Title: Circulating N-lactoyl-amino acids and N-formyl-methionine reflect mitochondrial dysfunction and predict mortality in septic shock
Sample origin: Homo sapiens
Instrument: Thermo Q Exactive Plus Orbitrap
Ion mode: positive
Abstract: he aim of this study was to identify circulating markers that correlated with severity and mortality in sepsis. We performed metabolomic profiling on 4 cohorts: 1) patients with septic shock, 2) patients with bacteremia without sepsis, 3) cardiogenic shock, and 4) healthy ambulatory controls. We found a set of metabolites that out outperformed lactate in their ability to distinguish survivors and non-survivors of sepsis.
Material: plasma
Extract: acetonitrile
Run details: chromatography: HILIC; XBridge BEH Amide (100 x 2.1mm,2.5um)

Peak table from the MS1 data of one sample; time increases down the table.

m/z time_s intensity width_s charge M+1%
172.088 134 1.1e5 10 - -
484.312 134 1.1e5 22 - -
208.043 134 1.1e5 20 - -
313.085 134 1.0e5 20 - -
378.148 134 1.0e5 24 - -
456.316 134 9.1e4 24 - -
187.020 134 8.4e4 9 - -
414.321 134 8.3e4 29 - -
570.355 134 7.3e4 8 - -
120.081 134 7.3e4 28 - -
393.131 136 1.5e6 22 1 20
371.170 136 1.0e6 21 1 19
544.339 136 8.0e5 27 - -
353.159 136 6.1e5 23 1 24
482.324 136 4.9e5 27 1 27
149.096 136 4.0e5 24 - -
546.355 136 3.9e5 28 1 31
226.099 136 3.9e5 8 - -
130.159 136 3.1e5 13 - -
285.181 136 2.9e5 18 - -
416.228 136 2.8e5 13 1 28
508.376 136 2.8e5 13 - -
384.079 136 2.8e5 22 - -
413.228 136 2.1e5 12 - -
350.211 136 1.8e5 22 - -
242.150 136 1.7e5 16 - -
91.054 136 1.7e5 102 - -
510.355 136 1.4e5 21 - -
597.287 136 1.4e5 51 - -
429.223 136 1.1e5 12 - -
486.197 136 1.1e5 22 - -
134.081 136 1.1e5 9 - -
503.296 136 1.0e5 18 - -
323.109 136 9.0e4 14 - -
574.317 136 8.8e4 15 - -
110.060 136 8.0e4 15 - -
166.098 136 7.9e4 12 - -
109.052 136 7.6e4 12 - -
372.226 136 7.5e4 12 - -
187.127 136 7.1e4 13 - -
154.063 137 9.7e5 11 1 8
335.149 137 2.9e5 21 - -
224.067 137 2.2e5 12 - -
554.393 137 1.2e5 14 - -
349.121 137 1.1e5 13 - -
219.138 137 9.3e4 22 - -
115.050 137 7.6e4 15 - -
126.091 138 1.6e6 14 - -
415.113 138 1.3e5 26 - -
85.028 138 9.6e4 22 - -
658.287 138 8.5e4 19 - -
200.997 138 7.3e4 15 - -
148.039 138 7.0e4 18 - -
130.086 139 1.6e6 9 1 7
241.093 139 1.5e6 12 1 11
108.044 139 6.2e5 9 - -
494.324 139 6.0e5 25 1 26
189.106 139 4.4e5 9 - -
231.134 139 4.3e5 13 - -
123.092 139 3.6e5 12 - -
327.135 139 2.5e5 15 - -
92.050 139 2.1e5 9 - -
534.296 139 2.0e5 13 1 28
468.308 139 2.0e5 26 1 28
363.206 139 1.7e5 11 - -
482.360 139 1.7e5 25 - -
416.316 139 1.3e5 15 - -
279.123 139 1.3e5 14 - -
153.088 139 1.2e5 8 - -
496.377 139 1.1e5 15 - -
499.348 139 1.0e5 26 - -
476.275 139 9.8e4 19 - -
239.139 139 8.2e4 23 - -
450.051 139 7.9e4 11 - -
489.267 139 7.3e4 25 - -
518.322 140 9.8e5 14 1 28
259.177 140 9.2e5 11 1 11
338.232 140 7.9e5 24 - -
409.126 140 6.9e5 24 1 19
218.150 140 5.9e5 9 1 12
399.139 140 4.5e5 14 1 21
172.097 140 4.3e5 12 - -
386.290 140 3.8e5 36 - -
171.063 140 3.7e5 11 - -
454.293 140 3.6e5 25 - -
103.087 140 3.3e5 11 - -
480.309 140 3.3e5 27 - -
502.292 140 3.2e5 27 - -
189.123 140 3.1e5 12 - -
478.293 140 2.9e5 26 1 30
195.138 140 2.9e5 24 - -
526.293 140 2.8e5 23 1 32
246.181 140 2.4e5 12 - -
141.102 140 2.3e5 12 - -
274.184 140 2.0e5 21 - -
543.379 140 1.7e5 20 - -
194.081 140 1.6e5 14 - -
263.075 140 1.5e5 11 - -
542.322 140 1.4e5 11 - -
240.114 140 1.3e5 9 - -
398.275 140 1.2e5 18 - -
313.051 140 1.1e5 17 - -
412.306 140 1.1e5 30 - -
149.081 140 1.0e5 11 - -
144.102 140 9.7e4 13 - -
274.212 140 9.3e4 7 - -
464.283 140 9.2e4 46 - -
509.380 140 9.1e4 20 - -
391.136 140 8.2e4 14 - -
753.307 140 7.9e4 7 - -
500.077 140 7.7e4 19 - -
311.070 140 7.6e4 17 - -
112.076 140 7.4e4 13 - -
176.071 140 7.3e4 17 - -
333.051 140 7.2e4 12 - -
528.309 140 7.1e4 11 - -
335.067 140 7.0e4 11 - -
166.108 141 4.7e5 9 - -
151.062 141 3.2e5 12 - -
386.181 141 2.6e5 26 - -
504.307 141 9.9e4 24 - -
111.044 141 9.3e4 24 - -
491.152 141 8.5e4 18 - -
253.116 141 7.8e4 14 - -
336.152 141 7.3e4 19 - -
94.065 141 7.1e4 15 - -
268.109 143 3.1e5 7 - -
145.061 144 3.9e5 10 - -
254.150 144 3.8e5 12 - -
157.097 144 3.6e5 12 - -
168.077 144 1.4e5 12 - -
191.022 144 1.3e5 11 - -
185.092 144 1.3e5 13 - -
162.055 144 1.2e5 21 - -
238.107 144 1.1e5 20 - -
387.293 144 1.0e5 37 - -
455.296 144 9.7e4 30 - -
168.113 144 9.4e4 12 - -
148.097 144 8.4e4 11 - -
181.058 144 7.1e4 12 - -
146.980 144 7.0e4 52 - -
95.024 145 2.8e5 29 - -
112.051 145 2.3e5 10 - -
251.078 145 1.8e5 12 - -
152.028 145 1.5e5 8 - -
201.073 145 1.2e5 7 - -
273.060 145 1.0e5 13 - -
115.087 145 1.0e5 12 - -
481.312 145 8.8e4 24 - -
279.101 146 8.5e5 19 1 9
167.079 146 5.5e5 4 - -
129.066 146 2.0e5 10 - -
137.046 146 1.7e5 13 - -
104.992 146 1.0e5 10 - -
128.071 147 5.4e5 12 1 6
223.105 147 5.1e5 18 - -
109.032 147 2.8e5 5 - -
292.107 147 2.7e5 7 - -
339.236 147 1.7e5 26 - -
301.083 147 1.7e5 22 - -
190.155 147 9.5e4 7 - -
85.076 147 7.3e4 13 - -
308.081 149 1.3e5 9 - -
314.218 149 7.3e4 15 - -
314.214 149 7.1e4 21 - -
203.150 150 1.8e5 11 - -
179.079 150 7.2e4 10 - -
311.169 151 1.1e5 7 - -
184.108 152 6.2e5 18 1 9
183.053 152 3.2e5 10 - -
384.274 152 2.9e5 31 1 25
388.306 152 8.8e4 32 - -
302.233 154 3.4e5 23 1 18
288.119 154 3.3e5 15 1 13
193.095 154 1.0e5 22 - -
102.066 155 9.7e5 11 1 4
336.217 155 9.2e5 19 1 23
304.019 155 3.9e5 15 1 19
326.196 155 2.4e5 22 1 20
345.188 155 1.8e5 13 - -
247.111 155 1.5e5 12 - -
330.228 155 1.2e5 23 1 23
507.047 155 1.1e5 32 1 22
316.130 155 9.7e4 7 - -
382.259 155 9.7e4 28 - -
230.114 155 9.5e4 11 - -
495.222 155 7.2e4 33 - -
158.093 156 7.3e5 11 1 6
188.014 156 3.0e5 11 - -
122.069 156 2.1e5 8 - -
234.043 156 1.6e5 13 - -
85.028 156 1.2e5 9 - -
269.093 156 1.0e5 13 - -
169.058 156 9.8e4 11 - -
111.020 156 7.5e4 8 - -
127.087 158 2.0e5 11 - -
140.082 158 1.7e5 12 - -
208.112 158 1.5e5 13 - -
152.054 158 1.1e5 12 - -
108.048 158 1.1e5 12 - -
195.116 158 1.1e5 12 - -
138.053 158 1.0e5 10 - -
113.071 158 9.7e4 15 - -
321.091 158 9.2e4 8 - -
121.069 158 8.3e4 7 - -
108.042 158 6.8e4 8 - -
358.259 160 1.6e6 24 1 20
98.060 160 1.2e6 13 1 5
198.076 160 2.4e5 12 - -
90.037 160 2.2e5 11 - -
132.048 160 1.7e5 13 - -
85.028 160 1.5e5 20 - -
431.108 160 1.4e5 31 - -
175.090 160 1.4e5 19 - -
180.088 160 1.4e5 12 - -
567.079 160 1.1e5 13 - -
201.123 160 9.3e4 16 - -
196.083 160 7.6e4 12 - -
220.058 160 7.3e4 7 - -
166.050 160 7.0e4 13 - -
415.134 161 4.3e5 37 1 20
300.217 161 3.5e5 22 1 19
231.134 161 2.8e5 10 1 10
211.119 161 2.7e5 11 - -
529.029 161 2.1e5 31 1 23
139.050 161 2.1e5 11 - -
267.077 162 3.3e5 11 1 10
298.120 162 9.7e4 19 - -
283.051 162 7.7e4 10 - -
209.065 162 7.7e4 11 - -
74.096 166 1.5e6 88 - -
142.061 166 9.1e5 11 1 6
235.119 166 8.1e5 13 1 13
122.027 166 7.9e5 11 - -
245.100 166 6.8e5 15 1 9
293.147 166 5.2e5 28 1 14
144.009 166 4.8e5 12 - -
105.001 166 3.3e5 11 - -
524.074 166 2.9e5 33 1 22
158.081 166 2.1e5 11 - -
81.034 166 1.6e5 33 - -
223.118 166 1.4e5 15 - -
312.208 166 1.4e5 23 - -
357.247 166 1.3e5 29 - -
291.253 166 1.1e5 21 - -
240.159 166 1.0e5 16 - -
271.165 169 6.2e5 28 - -
153.066 169 2.7e5 24 - -
102.055 169 2.7e5 11 - -
212.103 169 2.1e5 11 - -
234.085 169 1.4e5 12 - -
137.046 169 1.1e5 12 - -
309.121 169 1.1e5 25 - -
248.168 169 9.1e4 22 - -
174.087 169 7.8e4 15 - -
198.062 171 8.6e5 11 1 6
167.074 171 1.3e5 11 - -
199.048 172 1.4e5 10 - -
115.050 172 9.2e4 18 - -
143.082 173 1.1e6 20 1 6
105.066 173 2.2e5 10 - -
290.223 173 7.1e4 22 - -
356.243 174 6.5e5 29 - -
161.092 174 6.0e5 10 1 7
360.274 174 2.7e5 26 1 23
101.071 174 1.4e5 17 - -
229.119 174 1.3e5 30 - -
202.086 174 1.0e5 22 - -
132.987 174 1.0e5 15 - -
272.169 174 8.4e4 31 - -
314.171 174 7.6e4 12 - -
129.066 174 7.5e4 14 - -
174.055 175 2.0e5 16 1 13
100.039 175 2.0e5 10 - -
125.071 175 1.9e5 29 - -
477.173 175 9.8e4 17 1 30
190.050 177 8.1e5 23 1 12
139.048 177 1.8e5 10 - -
194.085 177 1.0e5 10 - -
354.227 177 9.6e4 23 - -
181.053 177 9.1e4 11 - -
479.229 177 7.3e4 21 - -
173.079 178 5.7e5 10 1 6
137.071 178 3.3e5 27 1 8
189.073 178 3.3e5 10 - -
180.066 178 3.2e5 21 1 10
105.034 178 2.7e5 23 - -
484.290 178 2.2e5 32 1 25
166.072 178 1.6e5 11 - -
409.147 178 1.5e5 15 1 22
366.101 178 1.5e5 21 1 19
280.109 178 1.4e5 16 1 30
584.259 178 1.2e5 33 - -
343.141 179 1.3e6 16 1 16
286.144 179 1.3e6 12 1 23
186.051 179 1.2e6 22 1 7
364.071 179 8.0e5 14 1 14
324.059 179 7.0e5 12 1 12
183.081 179 5.1e5 20 1 16
120.044 179 2.6e5 17 - -
195.077 179 2.4e5 18 1 12
630.193 179 2.1e5 10 1 27
265.165 179 2.0e5 21 1 14
197.084 179 1.8e5 10 1 19
587.182 179 1.7e5 10 1 32
590.182 179 1.2e5 9 1 30
359.124 179 1.1e5 37 - -
165.091 179 9.3e4 18 - -
141.139 179 9.1e4 12 - -
633.193 179 8.0e4 9 - -
215.070 179 7.8e4 9 - -
331.015 179 7.6e4 29 - -
386.147 179 7.4e4 10 - -
371.173 180 1.1e6 16 1 17
321.060 180 9.1e5 12 1 10
341.157 180 8.7e5 11 1 13
112.051 180 8.4e5 11 1 4
384.168 180 6.0e5 17 1 17
136.062 180 3.1e5 11 - -
152.059 180 8.8e4 11 - -
344.156 180 7.8e4 11 - -
246.109 182 2.6e5 10 - -
145.076 183 7.4e4 16 - -
183.088 184 1.7e5 12 - -
122.081 185 5.4e5 39 1 4
277.127 185 5.1e5 9 1 12
238.119 185 3.2e5 11 - -
174.998 185 2.8e5 19 - -
441.124 185 2.5e5 5 - -
181.061 185 2.1e5 12 - -
104.992 185 1.9e5 15 - -
279.132 185 1.9e5 9 - -
199.001 185 1.8e5 23 - -
407.131 185 1.6e5 17 1 18
218.048 185 1.4e5 12 - -
174.103 185 1.4e5 6 - -
286.215 185 1.1e5 7 - -
218.081 185 1.1e5 18 - -
293.101 185 1.0e5 7 - -
296.105 185 9.7e4 13 - -
261.099 185 8.4e4 10 - -
280.116 185 7.8e4 11 - -
528.317 185 7.3e4 10 - -
175.002 187 1.0e6 6 - -
295.066 187 6.8e5 6 - -
255.145 187 3.6e5 11 1 14
235.108 187 2.9e5 7 - -
484.135 187 2.9e5 6 1 16
308.184 187 1.7e5 18 - -
200.054 187 1.5e5 5 - -
177.000 187 8.3e4 5 - -
160.025 187 7.8e4 5 - -
528.161 188 1.1e6 5 1 23
408.097 188 8.9e5 7 1 15
182.104 188 3.1e5 6 - -
761.257 188 2.4e5 5 - -
181.010 188 1.3e5 6 - -
717.230 188 9.1e4 6 - -
138.043 189 5.5e5 7 - -
415.199 189 4.7e5 6 - -
273.084 189 3.9e5 6 - -
402.285 189 2.7e5 14 - -
324.135 189 2.3e5 10 - -
414.104 189 1.7e5 8 - -
462.153 189 1.6e5 7 - -
506.180 189 1.5e5 6 - -
195.099 189 1.3e5 7 - -
110.035 189 1.1e5 11 - -
636.142 189 1.0e5 5 - -
428.194 190 1.4e6 7 1 21
396.162 190 1.0e6 6 1 15
358.259 190 8.7e5 13 - -
456.310 190 7.5e5 9 1 24
132.065 190 5.3e5 12 - -
138.055 190 4.3e5 8 - -
333.246 190 3.7e5 13 - -
372.146 190 3.6e5 7 - -
505.182 190 2.6e5 6 - -
186.076 190 2.5e5 8 - -
267.009 190 2.4e5 11 - -
274.201 190 2.3e5 14 - -
600.346 190 2.2e5 11 - -
399.162 190 1.9e5 6 - -
606.132 190 1.7e5 9 - -
204.087 190 8.7e4 6 - -
370.117 190 8.3e4 6 - -
113.035 191 8.5e5 7 - -
158.118 191 3.7e5 4 - -
251.102 191 3.1e5 5 - -
368.204 191 3.0e5 6 - -
170.093 191 2.5e5 16 - -
437.194 191 2.5e5 12 - -
193.163 191 2.3e5 5 - -
245.077 191 2.3e5 5 - -
256.300 191 1.9e5 47 - -
473.358 191 1.5e5 8 - -
177.075 191 1.2e5 7 - -
397.244 193 2.7e5 5 - -
245.027 193 2.1e5 7 - -
227.137 194 1.3e6 7 - -
